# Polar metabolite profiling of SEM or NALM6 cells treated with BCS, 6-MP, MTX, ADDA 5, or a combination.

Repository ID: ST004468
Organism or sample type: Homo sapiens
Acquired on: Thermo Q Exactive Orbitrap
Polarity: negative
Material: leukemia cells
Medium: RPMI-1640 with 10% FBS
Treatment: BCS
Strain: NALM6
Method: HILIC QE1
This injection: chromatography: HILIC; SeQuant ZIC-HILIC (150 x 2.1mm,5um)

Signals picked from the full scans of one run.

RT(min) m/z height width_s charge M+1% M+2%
7.40 307.048 2.9e6 4 - - -
7.40 299.022 2.3e6 3 1 9 -
7.40 362.042 2.2e6 3 - - -
7.40 390.037 2.2e6 3 - - -
7.40 289.038 2.0e6 3 1 12 -
7.40 334.047 1.7e6 3 - - -
7.40 333.028 1.7e6 3 1 16 -
7.40 361.023 1.7e6 3 1 15 -
7.40 365.054 1.7e6 3 - - -
7.40 317.032 1.6e6 3 1 19 -
7.40 344.031 1.5e6 3 - - -
7.40 335.017 1.3e6 3 - - -
7.40 247.046 1.2e6 3 - - -
7.40 316.068 1.2e6 3 - - -
7.40 277.057 1.2e6 3 - - -
7.40 261.967 1.2e6 3 - - -
7.40 279.053 1.2e6 4 - - -
7.40 222.992 1.1e6 3 - - -
7.40 145.034 1.0e6 11 - - -
7.40 242.080 1.0e6 4 - - -
7.40 249.062 9.8e5 3 - - -
7.40 259.985 9.4e5 3 - - -
7.40 397.964 9.1e5 3 - - -
7.40 378.037 8.9e5 3 - - -
7.40 249.026 8.6e5 3 - - -
7.40 426.938 8.4e5 3 - - -
7.40 382.965 8.4e5 3 - - -
7.40 315.017 8.3e5 3 1 2 -
7.40 305.033 7.9e5 4 - - -
7.40 298.025 7.8e5 4 - - -
7.40 306.052 7.6e5 5 - - -
7.40 283.987 7.2e5 3 - - -
7.40 261.062 7.0e5 3 - - -
7.40 269.879 7.0e5 5 - - -
7.40 277.961 7.0e5 5 - - -
7.40 410.961 6.7e5 3 - - -
7.40 275.014 6.7e5 3 - - -
7.40 348.058 6.6e5 3 - - -
7.40 235.046 6.5e5 3 - - -
7.40 409.044 6.5e5 5 1 3 -
7.40 349.023 5.8e5 3 - - -
7.40 233.972 5.6e5 5 - - -
7.40 316.036 5.1e5 4 - - -
7.40 258.985 4.8e5 4 - - -
7.40 330.047 4.7e5 5 - - -
7.40 291.009 4.4e5 3 1 14 -
7.40 586.993 4.3e5 8 - - -
7.40 332.031 4.1e5 4 - - -
7.40 406.044 4.1e5 5 - - -
7.40 232.046 3.9e5 3 - - -
7.40 409.100 3.8e5 8 - - -
7.40 288.041 3.7e5 4 - - -
7.40 405.068 3.7e5 4 - - -
7.40 301.038 3.6e5 5 - - -
7.40 275.042 3.5e5 4 - - -
7.42 184.025 1.2e6 23 - - -
7.45 261.967 1.2e6 3 - - -
7.45 124.988 1.1e6 24 - - -
7.48 71.014 4.7e6 16 - - -
7.48 226.997 4.4e6 5 1 8 44
7.48 341.975 2.0e6 3 - - -
7.48 308.099 1.8e6 8 1 19 -
7.48 216.993 1.5e6 21 - - -
7.48 247.046 1.4e6 4 - - -
7.48 140.983 1.4e6 21 - - -
7.48 309.047 1.4e6 4 - - -
7.48 196.986 1.1e6 6 - - -
7.48 231.051 1.0e6 10 - - -
7.48 307.031 9.9e5 4 - - -
7.48 142.015 9.5e5 48 - - -
7.48 344.031 9.3e5 4 - - -
7.48 402.118 8.8e5 6 - - -
7.48 277.057 8.7e5 4 - - -
7.48 283.988 7.2e5 8 1 18 -
7.48 130.981 7.2e5 24 - - -
7.48 86.001 6.4e5 6 - - -
7.48 281.052 5.6e5 4 - - -
7.48 139.999 4.8e5 32 - - -
7.48 293.177 4.2e5 4 - - -
7.48 298.025 3.9e5 4 - - -
7.48 132.868 3.7e5 13 - - -
7.48 353.073 3.4e5 4 - - -
7.48 248.974 3.4e5 4 - - -
7.50 215.033 2.2e6 19 - - -
7.50 145.026 1.6e6 13 - - -
7.50 178.975 1.4e6 8 - - -
7.53 197.808 3.8e6 15 - - -
7.53 390.037 2.4e6 3 - - -
7.53 261.967 1.9e6 3 - - -
7.53 199.805 1.7e6 15 - - -
7.53 160.842 1.6e6 8 - - -
7.53 162.839 1.5e6 8 - - -
7.53 361.023 9.7e5 3 - - -
7.53 201.982 9.6e5 5 - - -
7.53 200.998 9.1e5 16 - - -
7.53 323.063 8.5e5 8 - - -
7.53 410.961 8.4e5 3 - - -
7.53 277.962 7.8e5 5 - - -
7.53 397.965 7.7e5 3 - - -
7.53 382.966 7.0e5 3 - - -
7.53 426.937 6.4e5 3 - - -
7.53 224.971 6.2e5 4 - - -
7.53 233.972 5.9e5 4 - - -
7.53 349.023 5.8e5 3 - - -
7.53 307.048 5.8e5 3 - - -
7.53 276.988 5.5e5 3 - - -
7.53 439.149 5.4e5 6 1 35 -
7.53 273.025 5.3e5 5 - - -
7.53 243.084 4.6e5 8 - - -
7.53 271.877 4.5e5 3 - - -
7.53 330.048 4.1e5 4 - - -
7.53 291.084 4.0e5 3 - - -
7.53 108.022 3.7e5 13 - - -
7.53 232.047 3.7e5 3 - - -
7.53 201.041 3.5e5 10 - - -
7.58 292.073 4.6e6 3 1 11 32
7.58 182.988 4.6e6 5 - - -
7.58 311.062 4.1e6 3 - - -
7.58 231.062 3.2e6 3 1 12 -
7.58 118.051 2.9e6 11 - - -
7.58 383.047 2.2e6 3 1 15 -
7.58 85.030 1.6e6 11 - - -
7.58 305.016 1.4e6 3 - - -
7.58 92.928 1.1e6 6 - - -
7.58 226.013 9.5e5 3 - - -
7.58 307.031 8.1e5 4 - - -
7.58 123.062 6.9e5 10 - - -
7.58 309.047 6.8e5 4 1 2 -
7.58 94.925 6.6e5 5 - - -
7.58 201.017 6.1e5 11 - - -
7.58 341.975 5.8e5 3 - - -
7.58 244.023 5.3e5 4 - - -
7.58 160.025 4.3e5 23 - - -
7.58 72.943 3.9e5 8 - - -
7.58 286.003 3.8e5 4 - - -
7.58 302.052 3.7e5 3 - - -
7.58 220.046 3.6e5 11 - - -
7.58 237.062 3.4e5 3 - - -
7.61 130.062 7.1e5 10 - - -
7.64 307.031 5.8e5 6 - - -
7.64 118.999 3.7e5 10 - - -
7.66 183.007 4.7e6 11 1 6 31
7.66 195.051 9.1e5 19 - - -
7.66 145.023 7.7e5 16 - - -
7.68 586.993 3.6e5 3 1 31 -
7.69 311.063 4.8e6 3 1 12 2
7.69 98.967 2.8e6 10 - - -
7.69 179.020 1.2e6 8 - - -
7.69 209.031 1.0e6 11 - - -
7.69 116.983 8.5e5 10 - - -
7.69 222.999 7.7e5 7 - - -
7.69 154.993 7.7e5 11 - - -
7.69 217.030 7.6e5 11 - - -
7.69 233.067 6.8e5 10 1 3 -
7.69 350.976 6.2e5 3 1 21 -
7.69 165.047 6.0e5 8 1 21 -
7.69 331.089 4.3e5 3 - - -
7.69 357.068 4.2e5 6 - - -
7.69 325.042 4.1e5 3 - - -
7.69 162.013 4.0e5 10 - - -
7.72 139.985 2.2e6 27 - - -
7.72 211.002 4.2e5 27 - - -
7.75 331.073 3.0e6 3 - - -
7.75 364.058 3.0e6 3 - - -
7.75 353.054 2.5e6 3 1 12 -
7.75 337.059 1.8e6 3 - - -
7.75 141.031 1.6e6 16 - - -
7.75 291.073 1.4e6 3 - - -
7.75 335.044 1.3e6 3 1 14 -
7.75 422.144 1.3e6 8 1 16 -
7.75 439.091 1.2e6 3 - - -
7.75 309.064 1.1e6 5 1 14 -
7.75 383.065 1.1e6 3 - - -
7.75 247.046 9.8e5 3 1 2 -
7.75 562.954 9.6e5 4 - - -
7.75 215.056 9.3e5 24 - - -
7.75 319.048 8.8e5 3 - - -
7.75 382.966 7.6e5 4 1 15 -
7.75 261.062 7.0e5 7 - - -
7.75 155.035 6.7e5 24 - - -
7.75 506.982 6.7e5 5 - - -
7.75 426.938 6.3e5 3 - - -
7.75 305.052 6.2e5 10 - - -
7.75 352.058 6.1e5 3 - - -
7.75 276.988 5.7e5 3 - - -
7.75 256.096 5.5e5 8 - - -
7.75 484.020 5.4e5 6 - - -
7.75 353.071 5.2e5 8 - - -
7.75 402.118 5.0e5 4 - - -
7.75 334.047 4.7e5 4 - - -
7.75 448.123 4.7e5 4 - - -
7.75 396.971 4.6e5 9 - - -
7.75 269.015 4.5e5 3 - - -
7.75 349.998 4.3e5 4 - - -
7.75 273.073 3.7e5 9 - - -
7.75 333.045 3.5e5 5 - - -
7.77 174.017 1.1e6 6 - - -
7.77 84.009 4.1e5 8 - - -
7.80 94.981 4.5e6 6 - - -
7.80 343.042 4.0e6 11 1 17 3
7.80 228.994 2.6e6 6 - - -
7.80 337.042 1.8e6 6 - - -
7.80 291.073 1.6e6 8 - - -
7.80 291.036 1.4e6 5 - - -
7.80 311.063 1.3e6 6 - - -
7.80 439.091 1.2e6 8 - - -
7.80 247.046 1.1e6 10 - - -
7.80 231.063 9.3e5 8 - - -
7.80 383.065 9.2e5 8 - - -
7.80 383.048 8.2e5 6 - - -
7.80 323.063 8.2e5 8 - - -
7.80 307.031 8.0e5 6 - - -
7.80 233.067 7.6e5 11 - - -
7.80 271.058 6.8e5 10 1 3 -
7.80 222.999 6.6e5 8 - - -
7.80 235.046 6.0e5 11 - - -
7.80 321.081 5.5e5 3 - - -
7.80 249.026 5.0e5 9 - - -
7.80 319.048 5.0e5 4 1 26 -
7.80 402.014 4.6e5 8 - - -
7.80 309.047 4.4e5 6 - - -
7.80 280.973 4.3e5 6 - - -
7.80 269.015 4.2e5 8 - - -
7.80 291.084 4.0e5 14 - - -
7.80 262.057 3.8e5 10 - - -
7.80 357.068 3.6e5 6 - - -
7.80 325.998 3.6e5 3 - - -
7.80 230.067 3.5e5 9 - - -
7.83 201.052 4.9e6 21 1 6 -
7.83 163.025 4.2e6 6 - - -
7.83 255.993 2.4e6 5 1 8 -
7.83 215.033 2.0e6 6 - - -
7.83 88.004 1.7e6 42 - - -
7.83 133.014 1.5e6 6 - - -
7.83 209.031 1.5e6 6 - - -
7.83 137.036 1.5e6 23 - - -
7.83 88.041 1.3e6 5 - - -
7.83 192.023 1.2e6 10 - - -
7.83 179.020 1.0e6 5 - - -
7.83 203.020 1.0e6 10 - - -
7.83 226.013 1.0e6 6 - - -
7.83 83.025 9.1e5 5 - - -
7.83 212.003 8.5e5 8 - - -
7.83 158.994 8.2e5 5 - - -
7.83 206.031 7.9e5 10 - - -
7.83 191.037 7.8e5 16 - - -
7.83 141.020 7.6e5 16 - - -
7.83 217.030 6.4e5 8 - - -
7.83 148.033 6.2e5 6 - - -
7.83 193.036 6.0e5 10 - - -
7.83 98.025 5.8e5 6 - - -
7.83 143.035 5.5e5 21 - - -
7.83 171.041 5.0e5 6 - - -
7.83 162.041 4.7e5 11 - - -
7.83 165.048 4.4e5 6 - - -
7.83 139.015 3.8e5 52 - - -
7.83 168.043 3.8e5 11 - - -
7.83 106.041 3.7e5 10 - - -
7.83 116.035 3.6e5 6 - - -
7.85 320.063 2.1e6 11 1 17 -
7.85 171.007 1.3e6 15 - - -
7.85 130.051 1.2e6 15 - - -
7.85 245.972 1.2e6 11 - - -
7.85 169.062 1.0e6 11 - - -
7.85 249.062 8.0e5 9 - - -
7.85 280.029 7.5e5 8 - - -
7.85 166.999 7.3e5 11 - - -
7.85 318.096 6.8e5 10 - - -
7.85 228.000 4.7e5 5 - - -
7.85 252.034 4.7e5 8 - - -
7.85 251.078 4.4e5 11 - - -
7.85 137.025 4.2e5 16 - - -
7.85 351.495 3.7e5 16 - - -
7.85 273.073 3.6e5 8 - - -
7.88 383.986 5.2e6 5 1 17 8
7.88 331.072 4.4e6 9 - - -
7.88 563.949 4.3e6 4 1 26 13
7.88 346.057 3.7e6 6 1 10 -
7.88 245.031 3.4e6 6 - - -
7.88 435.079 2.5e6 6 1 19 6
7.88 259.985 2.4e6 3 - - -
7.88 337.059 2.2e6 8 1 9 -
7.88 307.048 2.1e6 3 1 8 -
7.88 138.986 1.9e6 8 - - -
7.88 335.017 1.9e6 10 1 17 12
7.88 335.063 1.9e6 5 1 28 -
7.88 335.044 1.6e6 7 - - -
7.88 125.025 1.6e6 18 - - -
7.88 391.034 1.6e6 8 1 13 -
7.88 309.064 1.5e6 4 1 11 -
7.88 364.992 1.4e6 5 - - -
7.88 366.057 1.3e6 8 - - -
7.88 149.036 1.2e6 8 - - -
7.88 123.009 1.2e6 10 - - -
7.88 276.988 1.0e6 3 - - -
7.88 379.034 1.0e6 7 - - -
7.88 382.966 9.6e5 9 1 15 -
7.88 703.997 8.6e5 8 - - -
7.88 229.987 8.6e5 3 - - -
7.88 184.992 8.2e5 8 - - -
7.88 133.041 7.8e5 13 - - -
7.88 426.938 7.6e5 8 - - -
7.88 138.002 7.6e5 6 - - -
7.88 333.028 7.5e5 4 1 16 -
7.88 419.065 7.4e5 6 1 3 -
7.88 276.073 7.3e5 10 - - -
7.88 275.014 7.2e5 5 1 20 -
7.88 266.089 7.1e5 11 - - -
7.88 302.052 6.8e5 10 - - -
7.88 334.077 6.7e5 12 1 4 -
7.88 351.038 6.6e5 10 - - -
7.88 409.099 6.5e5 8 - - -
7.88 272.089 5.8e5 5 - - -
7.88 260.993 5.4e5 4 - - -
7.88 139.051 5.0e5 15 - - -
7.88 287.041 4.9e5 12 - - -
7.88 362.994 4.8e5 11 - - -
7.88 465.070 4.8e5 10 - - -
7.88 461.013 4.4e5 5 - - -
7.88 201.041 4.4e5 13 - - -
7.88 339.996 4.3e5 5 - - -
7.88 390.037 4.3e5 5 - - -
7.88 274.057 4.3e5 11 - - -
7.88 171.030 4.2e5 10 - - -
7.88 217.036 4.2e5 11 - - -
7.88 380.065 4.1e5 9 - - -
7.88 345.028 4.0e5 6 - - -
7.88 321.985 4.0e5 3 - - -
7.88 306.052 4.0e5 6 - - -
7.88 377.073 3.9e5 8 - - -
7.88 122.991 3.8e5 10 - - -
7.88 279.053 3.7e5 4 - - -
7.88 294.084 3.4e5 10 - - -
7.93 129.031 4.6e5 8 - - -
7.93 92.048 3.6e5 8 - - -
7.99 226.997 3.0e6 5 - - -
7.99 540.055 2.2e6 4 1 15 2
7.99 662.104 2.0e6 9 1 24 3
7.99 349.059 1.7e6 4 1 10 -
7.99 364.992 1.4e6 8 - - -
7.99 261.062 1.1e6 4 - - -
7.99 363.038 1.1e6 4 - - -
7.99 281.471 8.8e5 6 - - -
7.99 308.982 8.2e5 8 - - -
7.99 320.965 7.1e5 4 - - -
7.99 341.073 7.1e5 6 - - -
7.99 275.014 7.1e5 5 - - -
7.99 276.988 6.2e5 8 - - -
7.99 317.032 5.8e5 6 - - -
7.99 263.041 5.7e5 8 - - -
7.99 362.994 5.3e5 5 - - -
7.99 505.003 5.3e5 11 1 7 -
7.99 347.043 5.2e5 4 - - -
7.99 293.176 5.2e5 4 - - -
7.99 274.972 4.7e5 4 - - -
7.99 348.063 4.6e5 5 - - -
7.99 409.045 4.4e5 5 - - -
7.99 254.035 4.2e5 5 - - -
7.99 335.953 3.9e5 5 - - -
7.99 343.076 3.9e5 6 - - -
7.99 363.056 3.6e5 5 - - -
7.99 519.981 3.6e5 8 - - -
7.99 321.002 3.5e5 6 - - -
7.99 230.067 3.4e5 5 - - -
8.01 138.986 4.7e6 5 - - -
8.01 127.051 4.0e6 10 - - -
8.01 350.976 2.7e6 4 1 11 6
8.01 152.989 2.5e6 5 - - -
8.01 110.991 1.7e6 6 - - -
8.01 337.042 1.5e6 5 1 15 -
8.01 130.015 1.5e6 21 - - -
8.01 229.987 1.3e6 4 - - -
8.01 206.031 8.3e5 6 - - -
8.01 275.980 5.7e5 5 - - -
8.01 273.977 4.9e5 5 - - -
8.01 394.992 4.1e5 6 - - -
8.01 95.980 4.0e5 6 - - -
8.03 260.993 4.3e5 8 - - -
8.04 119.035 4.7e6 10 - - -
8.04 106.041 2.7e6 6 - - -
8.04 190.036 2.6e6 11 - - -
8.04 209.031 1.8e6 13 - - -
8.04 307.990 1.0e6 8 - - -
8.04 109.041 9.9e5 21 - - -
8.04 83.025 9.1e5 13 - - -
8.04 271.004 9.1e5 13 - - -
8.04 102.020 8.2e5 8 - - -
8.04 121.041 7.5e5 6 - - -
8.04 389.034 7.5e5 6 - - -
8.04 410.960 7.2e5 4 - - -
8.04 100.041 6.5e5 14 - - -
8.04 152.036 6.3e5 8 - - -
8.04 116.035 5.1e5 8 - - -
8.04 278.999 4.8e5 8 - - -
8.04 396.971 4.5e5 11 - - -
8.04 229.959 4.3e5 6 - - -
8.04 304.464 3.8e5 5 - - -
8.04 309.916 3.5e5 5 - - -
8.04 316.035 3.5e5 8 - - -
8.04 362.042 3.5e5 8 - - -
